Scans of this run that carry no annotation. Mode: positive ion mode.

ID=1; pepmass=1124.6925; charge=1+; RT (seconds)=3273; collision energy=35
m/z|intensité
1066.6353|100.00
1065.7654|38.67
1106.6672|27.56
995.5767|8.73
1067.6620|6.60
1105.5848|4.74
1038.6166|4.53
1096.6351|4.09
994.5085|2.83
864.6146|2.36
1107.6481|2.18
899.6554|2.17
949.7014|1.26
1062.7463|1.13
863.4857|1.02

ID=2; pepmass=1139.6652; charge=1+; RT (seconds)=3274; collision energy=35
m/z|intensité
1081.6233|100.00
1121.6454|40.58
1082.7736|7.79
1010.5048|4.13
1122.7153|4.06
1053.6158|2.45
1111.6438|1.90
914.4536|1.72

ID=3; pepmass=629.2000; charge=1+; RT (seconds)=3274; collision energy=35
m/z|intensité
611.3531|100.00
415.2563|43.43
537.3179|38.55
610.6017|38.16
597.4315|31.01
569.3038|26.61
555.1426|22.49
596.8062|22.23
421.0049|19.82
601.4815|18.81
583.0745|18.27
390.9512|17.53
235.1756|17.10
584.9476|15.32
431.4329|14.70
455.4988|14.31
536.2729|13.64
598.2371|12.54
612.5568|12.02
408.3478|11.91
324.2121|11.79
265.0514|10.16
577.4842|10.07
535.1193|9.95
568.5589|9.80
305.2605|9.05
221.2323|9.00
370.9988|8.98
362.3835|8.86
203.0751|8.76
593.4094|8.69
613.1978|8.54
478.4384|8.31
522.2490|8.17
333.3438|8.15
285.0028|7.97

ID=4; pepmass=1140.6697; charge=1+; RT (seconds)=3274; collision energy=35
m/z|intensité
1081.6681|100.00
1082.6108|68.36
1121.6615|37.43
1122.6248|28.05
1010.6350|4.04
1083.6047|3.23
1011.6239|2.85
1053.5856|2.45
1111.6362|2.44
1054.5769|1.91
1112.6488|1.81
1123.6831|1.45
914.4856|1.21
879.4407|1.13

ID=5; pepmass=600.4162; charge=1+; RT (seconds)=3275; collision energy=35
m/z|intensité
507.3329|100.00
581.4112|45.19
508.3480|31.52
221.1015|20.63
582.4219|15.95
391.3381|7.94
441.2952|7.65
563.3813|7.03
377.3630|6.35
209.1937|6.09
493.3138|5.60
207.2307|5.09
365.2595|5.02
233.2024|4.83
299.2270|4.64
247.2308|4.09
235.2614|4.04
525.2708|4.03
281.3132|4.00
415.3058|3.90
373.2294|3.69
359.2476|3.69
419.4541|3.46
543.2951|3.37
237.2424|3.36
489.3867|3.33
273.1596|3.14
261.1787|3.13
401.3185|3.07
286.3544|3.03
564.4986|3.00
181.1705|2.89
197.2524|2.88
287.2374|2.86
364.2148|2.84
311.1726|2.77

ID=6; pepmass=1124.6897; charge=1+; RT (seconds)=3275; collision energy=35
m/z|intensité
1066.6323|100.00
1065.6271|39.65
1106.6473|25.29
1105.5829|7.94
995.6121|6.54
1067.5830|5.46
994.5839|3.64
1096.7704|3.51
1038.6643|3.49
864.5264|2.29
899.5914|1.86
1037.7067|1.71
1095.7397|1.70
1107.7141|1.59
863.6221|1.55
898.5684|1.31
1062.7002|1.30
949.7174|1.23
967.6166|1.05

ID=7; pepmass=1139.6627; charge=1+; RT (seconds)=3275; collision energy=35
m/z|intensité
1081.6036|100.00
1121.5900|37.26
1082.6884|9.05
1122.6620|3.75
1010.5627|3.41
1053.5985|2.52
1111.5632|2.41
914.5227|1.01

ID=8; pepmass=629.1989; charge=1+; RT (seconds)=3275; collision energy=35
m/z|intensité
611.2941|100.00
597.2677|58.84
610.5523|31.20
536.3035|27.56
415.2919|16.17
329.0508|15.94
585.7170|15.93
593.6543|15.59
583.5555|14.88
582.9050|13.87
569.2525|12.16
317.3539|11.69
449.2188|11.15
601.0716|10.06
265.1784|9.44
367.1876|9.23
620.0709|9.05
612.3531|8.87
352.7067|8.84
570.3906|8.65
474.8702|8.33
377.2122|8.31
592.6050|8.29
417.3719|7.73
416.1370|7.63
491.3524|7.60
523.2512|7.21
575.1964|6.96
277.2259|6.95
527.6241|6.49
576.3715|6.08
263.2333|6.02
556.5269|5.94
487.3788|5.60
598.2358|5.44
289.1610|5.44

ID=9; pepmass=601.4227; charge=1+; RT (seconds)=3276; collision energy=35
m/z|intensité
508.3797|100.00
582.3734|79.69
507.4982|32.84
509.3701|25.32
583.4313|21.58
221.0710|17.05
564.3267|15.71
222.2169|12.48
365.2734|8.79
442.2983|8.59
378.2924|8.31
392.3575|6.63
490.4282|6.16
374.3024|6.09
366.2411|5.44
261.2160|5.13
207.2237|4.96
209.1260|4.88
281.2262|4.75
286.2717|4.57
494.4153|4.48
299.2629|4.37
364.3183|4.05
233.2217|4.03
287.2938|3.70
416.4073|3.70
544.1982|3.64
282.2318|3.64
377.2910|3.41
210.1133|3.39
526.3491|3.38
420.3481|3.36
441.3277|3.33
542.3940|3.31
388.3511|3.30
390.3024|3.26

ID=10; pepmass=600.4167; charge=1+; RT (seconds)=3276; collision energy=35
m/z|intensité
507.3159|100.00
581.3868|43.60
508.3041|30.86
221.1378|20.00
582.4912|18.95
377.3121|9.21
563.3844|8.36
391.1309|7.95
441.3776|7.31
209.2327|6.99
281.2581|5.46
233.2710|4.86
493.2370|4.65
237.2759|4.53
287.2180|4.46
365.3333|4.27
359.2895|4.10
364.1985|3.98
299.2588|3.87
415.2756|3.54
207.2448|3.52
223.2215|3.48
259.2880|3.38
203.1596|3.37
401.3900|3.34
249.1746|3.32
489.3781|3.28
525.2795|3.28
247.2223|3.27
261.2715|3.18
225.2862|3.17
373.4411|3.12
389.3709|2.95
195.2412|2.91
197.2357|2.89
277.3205|2.75

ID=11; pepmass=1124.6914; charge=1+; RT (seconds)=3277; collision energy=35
m/z|intensité
1066.6466|100.00
1065.6476|50.29
1106.7087|22.34
1105.6771|11.05
995.5983|6.80
1067.6389|6.00
994.5698|4.88
1038.6382|4.46
1096.7314|3.42
1037.6383|2.04
863.5801|1.69
1062.7787|1.65
899.4224|1.60
864.5739|1.55
1107.6946|1.49
898.4329|1.26
1095.6165|1.26
949.7021|1.04

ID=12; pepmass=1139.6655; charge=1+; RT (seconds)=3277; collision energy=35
m/z|intensité
1081.5602|100.00
1121.5643|38.43
1082.6520|6.96
1010.5620|4.39
1122.6816|3.86
1111.7144|2.69
1053.7308|2.37
914.5336|1.47

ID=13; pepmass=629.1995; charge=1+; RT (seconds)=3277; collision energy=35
m/z|intensité
611.2835|100.00
610.4937|33.08
597.4515|24.44
415.3514|17.66
583.3826|15.10
537.5349|12.35
596.5863|8.92
569.6175|7.70
502.1893|7.62
219.2383|7.50
593.3641|6.87
416.4462|6.63
570.6667|6.34
612.3746|6.02
463.4380|5.99
600.3475|5.80
333.0757|5.55
587.3932|5.50
209.0980|5.45
555.4805|5.43
536.8776|5.38
411.6915|5.06
536.1872|4.94
544.3514|4.94
584.6809|4.93
445.0332|4.78
376.7068|4.75
371.1257|4.58
487.3065|4.50
203.2332|4.32
446.2467|4.09
582.4373|4.05
264.8547|3.90
598.3779|3.81
347.4114|3.80
329.0698|3.77

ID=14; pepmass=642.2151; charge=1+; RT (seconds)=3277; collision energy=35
m/z|intensité
370.9611|100.00
355.0228|75.44
444.8919|40.23
267.1360|25.59
429.0837|21.72
223.0739|21.01
207.0874|11.63
281.0820|10.69
341.0618|9.23
592.6209|8.91
623.3056|8.04
597.2278|5.54
297.0913|5.15
583.4255|4.07
624.3896|3.72
613.2468|3.52
191.0086|3.47
285.0338|2.99
609.4069|2.86
397.2086|2.73
250.9835|2.58
581.3765|2.49
430.2969|2.33
388.6506|2.19
448.2912|2.09
614.3122|2.00
598.1601|1.80
225.0008|1.53
292.1794|1.34
398.3447|1.22
610.2009|1.17
591.4479|1.09
518.7764|1.09
565.3912|1.04
582.3698|1.03

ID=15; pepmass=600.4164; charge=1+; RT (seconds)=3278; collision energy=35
m/z|intensité
507.3019|100.00
581.3878|48.10
508.3975|34.62
221.0998|20.46
582.5342|19.37
563.3726|8.87
391.2933|8.76
281.1583|8.50
441.3622|7.44
377.3379|6.45
364.2916|6.12
209.2293|5.61
223.2595|4.97
359.2780|4.92
207.2028|4.57
233.2211|4.53
564.4413|4.47
237.2628|4.47
299.3177|4.39
493.4186|4.32
419.2360|4.23
222.2613|4.22
235.2376|3.93
365.2704|3.58
401.4169|3.56
431.5179|3.45
289.3429|3.25
261.2793|3.01
489.3054|2.93
273.1708|2.84
415.3950|2.81
211.1777|2.79
203.1864|2.79
247.2223|2.72
541.2040|2.68
417.3019|2.61

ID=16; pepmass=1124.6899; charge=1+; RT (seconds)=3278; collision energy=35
m/z|intensité
1066.6495|100.00
1065.6837|76.81
1106.6710|24.68
1105.6235|16.70
995.5664|6.87
994.5883|6.39
1067.5795|6.21
1096.7274|3.97
1037.7418|3.93
1038.6973|3.70
1095.6323|3.31
1062.6920|2.05
863.4753|1.89
864.6321|1.88
1061.6089|1.74
899.6210|1.57
898.4713|1.47
1107.8115|1.31
882.5663|1.20
949.6343|1.19

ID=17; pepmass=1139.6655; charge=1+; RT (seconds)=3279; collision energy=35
m/z|intensité
1081.6122|100.00
1121.6285|41.31
1082.6561|7.82
1122.6799|3.99
1010.6526|3.56
1111.6708|2.87
1053.5869|2.67
914.5753|1.01

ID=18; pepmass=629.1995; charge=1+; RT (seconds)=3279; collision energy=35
m/z|intensité
611.1697|100.00
415.2377|13.57
597.3358|12.84
612.1855|11.31
569.3536|8.50
601.1478|7.12
583.3051|6.83
328.8894|6.35
371.9052|6.20
416.2322|6.08
587.2546|5.21
593.6336|4.55
417.3370|4.53
223.0485|4.35
479.3661|4.22
586.3327|4.15
327.1480|4.06
536.5247|4.04
571.4464|4.03
484.3905|3.89
567.1559|3.84
265.0575|3.73
325.0349|3.67
285.0966|3.32
445.7946|3.21
526.5002|2.93
463.2926|2.58
570.6328|2.55
353.2208|2.42
620.3489|2.41
598.1417|2.34
418.4486|2.30
537.4521|2.29
504.5057|2.26
370.8953|2.21
300.1281|2.21

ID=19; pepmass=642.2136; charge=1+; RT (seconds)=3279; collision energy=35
m/z|intensité
370.9670|100.00
355.0923|76.90
444.9687|38.09
267.0450|25.07
429.1156|24.38
223.0724|20.74
207.1391|14.03
341.0009|9.88
623.2939|9.55
281.0963|8.72
592.6520|6.32
297.0262|6.26
597.3021|4.72
624.2294|4.37
613.2992|3.53
583.3906|3.27
609.2657|3.02
191.1385|2.81
285.0921|2.72
251.0941|2.71
598.4118|2.56
397.2989|2.02
430.2385|1.87
610.2792|1.63
614.3415|1.62
448.2750|1.53
225.0181|1.30
209.0234|1.26
582.4049|1.25
265.1641|1.19
595.4720|1.14
576.5667|1.13
581.4046|1.13
240.8064|1.12
466.0917|1.05

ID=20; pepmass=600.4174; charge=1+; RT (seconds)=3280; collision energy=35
m/z|intensité
507.3641|100.00
581.3594|50.88
508.3801|32.98
221.1657|20.56
582.3775|19.34
441.3040|9.01
391.2117|8.51
377.2818|8.31
209.2683|7.50
563.3547|7.45
281.3225|6.20
419.1677|5.74
493.3896|5.74
233.2239|5.51
365.3308|5.30
489.3632|5.25
364.3734|5.11
273.2485|4.76
359.1900|4.70
207.1841|4.61
223.2776|3.87
299.3127|3.87
247.2224|3.76
423.3571|3.70
564.3034|3.49
525.4528|3.49
259.1872|3.44
275.2902|3.28
373.2917|3.23
543.2061|3.04
261.2316|2.96
197.2331|2.86
311.3291|2.78
289.2346|2.75
303.2643|2.71
225.1803|2.69

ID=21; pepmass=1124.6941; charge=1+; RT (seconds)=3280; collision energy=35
m/z|intensité
1066.6218|100.00
1065.6116|63.48
1106.6069|25.22
1105.6249|14.79
995.5797|6.93
994.5569|5.66
1038.6765|4.10
1067.5833|4.10
1096.6975|3.77
1095.6306|2.50
1037.7091|2.39
863.4308|2.12
864.5325|2.00
899.6317|1.35
1062.6272|1.31
898.5328|1.20
1061.6174|1.12

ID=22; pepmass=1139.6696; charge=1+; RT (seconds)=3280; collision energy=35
m/z|intensité
1081.5662|100.00
1121.5565|38.48
1082.6396|10.50
1010.5076|4.69
1122.6244|4.38
1111.5552|3.38
1053.5607|2.82
914.4996|1.04
879.3768|1.03

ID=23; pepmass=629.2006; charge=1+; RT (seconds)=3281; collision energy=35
m/z|intensité
611.2239|100.00
612.2933|20.58
610.4401|17.30
586.3391|11.98
329.1072|10.86
415.2114|9.36
220.8423|8.96
371.0408|6.82
597.3243|6.56
371.9999|5.28
587.4835|4.28
567.1868|4.20
569.2181|4.09
356.1877|3.64
593.8129|3.34
309.1469|3.10
511.3951|3.07
444.8329|2.96
543.3852|2.71
285.2708|2.64
583.5558|2.55
585.3226|2.49
544.1096|2.46
436.2270|2.41
525.9794|2.37
286.1146|2.32
542.1031|2.23
537.1284|2.05
382.3096|2.05
264.8427|2.04
601.4712|2.00
573.3647|1.99
416.2897|1.97
596.5787|1.94
267.1142|1.91
591.5142|1.89

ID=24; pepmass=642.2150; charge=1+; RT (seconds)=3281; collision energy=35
m/z|intensité
370.9468|100.00
355.1494|77.73
444.9922|39.33
267.0590|31.49
429.0851|26.98
223.0594|20.63
207.1520|14.59
281.0693|11.90
623.2482|9.97
341.1667|7.90
592.7742|6.76
297.0318|6.71
597.2011|5.59
624.3635|4.91
583.4828|4.51
251.0836|4.42
613.2297|3.76
191.0111|3.57
448.2001|3.37
430.2759|2.90
581.3033|2.71
284.9565|2.54
397.2607|2.53
609.2833|2.42
614.2286|2.27
598.3047|2.20
610.2141|2.01
225.0281|1.68
582.3806|1.55
265.0606|1.24
592.0943|1.21
576.8655|1.15
449.2246|1.11
504.3155|1.03
611.2182|1.01

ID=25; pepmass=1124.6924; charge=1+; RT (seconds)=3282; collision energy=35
m/z|intensité
1066.6890|100.00
1065.8608|48.44
1106.6504|25.95
1105.8103|9.95
1067.6111|9.14
995.5925|7.67
1038.6263|5.05
1096.6611|4.12
994.5356|2.89
1095.6525|2.50
864.5815|2.42
1107.5938|2.08
899.5493|1.93
863.7024|1.63
949.5208|1.41
1037.5291|1.29
1062.8796|1.22
898.6492|1.10

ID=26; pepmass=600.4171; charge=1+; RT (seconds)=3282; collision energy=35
m/z|intensité
507.3383|100.00
581.3638|50.98
508.4289|33.52
221.1224|23.50
582.3901|19.60
377.3317|9.52
364.2680|8.80
391.2103|8.17
209.1158|8.12
563.3183|7.02
441.3170|6.93
415.3223|6.82
299.2264|6.37
365.2919|5.76
281.3155|5.36
419.3449|5.10
207.1075|5.07
223.1463|4.52
247.1616|4.48
287.3481|4.26
392.2729|4.08
235.2975|3.96
359.2653|3.90
203.2332|3.81
195.1526|3.60
373.3878|3.57
525.3253|3.46
211.2065|3.36
489.4202|3.25
564.3715|3.09
543.2615|3.06
417.3284|3.05
289.3263|3.00
237.2329|2.98
259.2494|2.93
423.3898|2.93

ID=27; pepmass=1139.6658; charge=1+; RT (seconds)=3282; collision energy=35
m/z|intensité
1081.5507|100.00
1121.5887|39.28
1082.6680|10.73
1122.6925|4.47
1010.5448|3.73
1053.5867|2.70
1111.7462|2.50
914.4988|1.39

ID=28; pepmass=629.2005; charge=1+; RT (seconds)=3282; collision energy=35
m/z|intensité
611.2334|100.00
612.3073|14.07
415.2429|12.47
329.0820|10.16
371.9855|6.92
583.5339|5.63
285.0051|4.95
569.2941|4.67
536.2740|4.54
371.1628|3.93
356.1205|3.86
265.1296|3.71
445.9737|3.40
597.3719|3.27
523.2834|3.18
416.1002|3.10
221.1190|2.97
593.5976|2.77
355.1548|2.71
586.1594|2.63
585.2470|2.11
267.2901|2.09
584.1662|2.04
598.3077|1.98
309.2922|1.96
568.0820|1.89
592.6748|1.84
403.3918|1.71
241.0074|1.64
361.4218|1.64
504.8773|1.61
537.4286|1.54
353.0646|1.50
283.1275|1.50
333.2886|1.45
400.4425|1.43

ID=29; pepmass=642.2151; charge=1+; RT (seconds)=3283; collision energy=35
m/z|intensité
370.9297|100.00
355.0270|69.48
444.8973|37.08
267.0005|27.81
429.0496|25.95
223.1019|21.03
207.0838|13.28
340.9757|10.66
623.2696|10.11
280.9926|9.00
297.0312|7.67
592.5385|6.14
624.3203|4.54
613.1943|4.39
597.3419|3.98
583.3677|3.78
191.0428|3.22
609.3554|3.00
285.0580|2.63
250.9881|2.48
430.2311|2.31
581.2625|2.31
614.2153|2.27
448.3069|1.97
397.2194|1.68
388.2253|1.62
608.7158|1.54
598.4355|1.49
610.2106|1.39
265.1378|1.34
582.3436|1.11
224.9855|1.01

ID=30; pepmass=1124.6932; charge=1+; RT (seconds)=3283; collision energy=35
m/z|intensité
1066.6638|100.00
1065.6896|65.77
1106.6804|25.78
1105.6897|14.78
995.6324|7.28
994.6002|5.84
1067.6917|5.26
1038.6857|3.90
1096.6914|3.56
1095.6770|2.19
1107.6975|2.06
1037.6349|1.93
1062.6594|1.79
863.4532|1.66
864.5134|1.64
898.5863|1.58
899.4957|1.39

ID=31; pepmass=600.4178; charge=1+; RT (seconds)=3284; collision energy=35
m/z|intensité
507.3626|100.00
581.3354|55.18
508.3557|36.08
221.1512|31.03
582.3403|23.85
391.2364|9.89
563.4360|9.75
441.2373|7.75
209.2462|7.33
207.1950|6.83
233.0923|6.63
299.2716|6.52
281.2164|5.98
365.3218|5.98
223.2180|5.91
377.2909|5.55
247.2110|4.93
359.2942|4.74
564.3829|4.72
389.3129|4.68
237.1532|4.26
364.3561|4.22
417.4559|3.99
493.2907|3.97
419.3345|3.82
489.4757|3.73
543.3141|3.69
373.3779|3.61
401.3419|3.48
195.1003|3.46
415.3800|3.37
289.2985|3.36
286.3031|3.29
355.2693|3.27
291.2083|3.16
285.2966|3.09

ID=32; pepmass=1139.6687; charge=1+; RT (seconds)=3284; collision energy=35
m/z|intensité
1081.5884|100.00
1121.6079|36.82
1082.6609|10.17
1122.6313|5.21
1010.5305|3.67
1053.5637|2.23
1111.7505|1.86

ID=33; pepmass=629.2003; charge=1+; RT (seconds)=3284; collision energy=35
m/z|intensité
611.1635|100.00
612.3157|15.61
415.1930|10.45
586.3157|6.28
597.3602|6.09
328.9518|5.64
370.9993|4.96
285.0978|4.78
372.0287|4.66
567.0938|3.99
569.2454|3.62
587.3929|3.24
354.9077|3.18
581.8829|2.98
356.0300|2.83
536.6875|2.78
416.1024|2.64
583.3735|2.33
309.1335|1.98
535.2335|1.86
223.1500|1.75
398.2722|1.70
445.2540|1.64
373.2959|1.39
340.8083|1.38
429.5200|1.38
584.5322|1.35
431.3492|1.31
593.9160|1.31
598.3065|1.27
523.1088|1.26
479.3292|1.22
446.0531|1.21
177.0803|1.17
542.3502|1.15
563.6888|1.15

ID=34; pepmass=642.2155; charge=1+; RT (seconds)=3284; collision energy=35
m/z|intensité
371.0314|100.00
355.1042|80.37
444.9395|39.04
267.0724|32.23
429.0613|24.82
223.0807|23.82
207.0860|12.98
281.0936|11.55
341.1371|10.35
592.6299|8.80
623.2919|8.14
297.0704|6.62
613.1094|4.33
624.4019|4.27
597.3444|3.46
191.0307|3.30
609.2328|2.90
251.0563|2.55
583.3922|2.33
581.2432|2.23
448.2117|2.13
614.2714|2.04
397.2596|1.91
610.3106|1.89
284.8374|1.88
388.4786|1.81
430.1667|1.64
598.3327|1.63
225.0220|1.25
195.1476|1.22
248.8663|1.15
611.2894|1.11
265.0623|1.11
518.7231|1.10

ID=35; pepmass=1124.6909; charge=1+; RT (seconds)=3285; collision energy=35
m/z|intensité
1066.6456|100.00
1065.7257|44.53
1106.6787|24.82
1105.9199|10.34
995.6254|8.54
1067.7010|7.56
1038.7000|4.11
1096.6481|4.11
994.5884|3.20
864.6044|2.12
899.5286|2.01
1107.8345|1.77
863.4708|1.68
1037.7216|1.43
949.7310|1.10
1062.7317|1.07

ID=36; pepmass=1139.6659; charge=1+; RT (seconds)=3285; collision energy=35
m/z|intensité
1081.5972|100.00
1121.5798|37.35
1082.7166|10.21
1122.6116|3.91
1010.4995|3.60
1053.5769|2.88
1111.5848|2.54
914.4952|1.69
879.5240|1.13

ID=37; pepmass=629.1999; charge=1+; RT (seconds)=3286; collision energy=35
m/z|intensité
611.1511|100.00
612.1921|19.21
415.3391|11.46
372.0023|8.00
329.0137|7.34
583.2687|4.82
569.4637|4.68
597.3398|4.66
221.0560|4.34
585.3445|3.93
285.0803|3.78
586.3675|3.75
445.1879|3.26
536.4017|3.23
356.1705|3.13
446.1495|2.97
568.4305|2.82
593.7236|2.72
265.0413|2.66
567.5109|2.61
370.9912|2.47
584.3821|2.37
309.0620|2.29
535.2416|2.26
223.2129|2.25
480.2407|2.01
592.4607|1.96
537.3776|1.90
347.1453|1.87
267.0547|1.74
417.4191|1.72
460.5372|1.71
566.7755|1.67
620.2147|1.60
271.0511|1.47
291.7139|1.42

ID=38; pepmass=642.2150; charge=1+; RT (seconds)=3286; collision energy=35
m/z|intensité
370.9645|100.00
355.0991|79.93
444.8985|39.26
267.0784|28.00
429.0574|21.94
223.0325|20.07
281.1618|12.85
207.0722|12.68
623.2902|10.95
341.0352|9.85
296.9171|7.10
592.5704|6.84
597.3255|3.86
624.3797|3.49
284.9995|3.25
613.3460|2.97
609.0025|2.96
583.5148|2.90
191.0571|2.88
250.9788|2.27
397.2424|2.23
610.0941|1.98
614.2023|1.97
448.2418|1.79
430.2166|1.77
598.2962|1.53
388.6715|1.41
581.3144|1.40
195.1683|1.28
249.0141|1.26
582.6247|1.24
339.1439|1.21
518.8593|1.05

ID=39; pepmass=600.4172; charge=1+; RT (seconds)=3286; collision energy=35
m/z|intensité
507.3320|100.00
581.3609|62.01
508.3981|37.40
221.1712|34.77
582.3659|27.91
391.3196|13.62
563.4330|12.82
377.1695|11.44
419.2400|10.78
441.3573|10.68
431.2574|9.36
299.3213|8.12
233.2178|7.54
489.3326|7.47
207.2327|7.12
223.2634|6.93
365.3132|6.84
364.2774|6.83
281.3408|6.76
541.4652|6.40
543.3615|6.09
247.1951|5.66
313.3504|5.55
359.2601|5.19
237.1671|5.18
415.2431|5.12
275.1967|5.12
387.2762|4.86
273.2358|4.68
287.2480|4.53
197.1546|4.42
259.2122|4.42
181.2091|4.39
285.2398|4.27
378.3810|4.21
289.2796|4.19

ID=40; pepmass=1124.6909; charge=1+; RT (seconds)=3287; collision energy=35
m/z|intensité
1066.6350|100.00
1065.6436|65.72
1106.6548|27.25
1105.6154|14.61
995.6227|6.38
994.5929|5.88
1067.6035|5.62
1038.7354|4.79
1096.6621|3.14
1095.6643|2.53
1037.6633|2.33
864.4998|2.19
1107.7988|2.00
899.5798|1.99
1062.7230|1.40
863.5248|1.38
948.6702|1.26
898.5170|1.12

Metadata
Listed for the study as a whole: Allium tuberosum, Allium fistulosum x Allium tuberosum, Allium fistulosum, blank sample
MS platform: LTQ-FT (Thermo Fisher Scientific)
Sample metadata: cultivar: Nakamidori; organism: Allium fistulosum x Allium tuberosum; tissue: leaf
Data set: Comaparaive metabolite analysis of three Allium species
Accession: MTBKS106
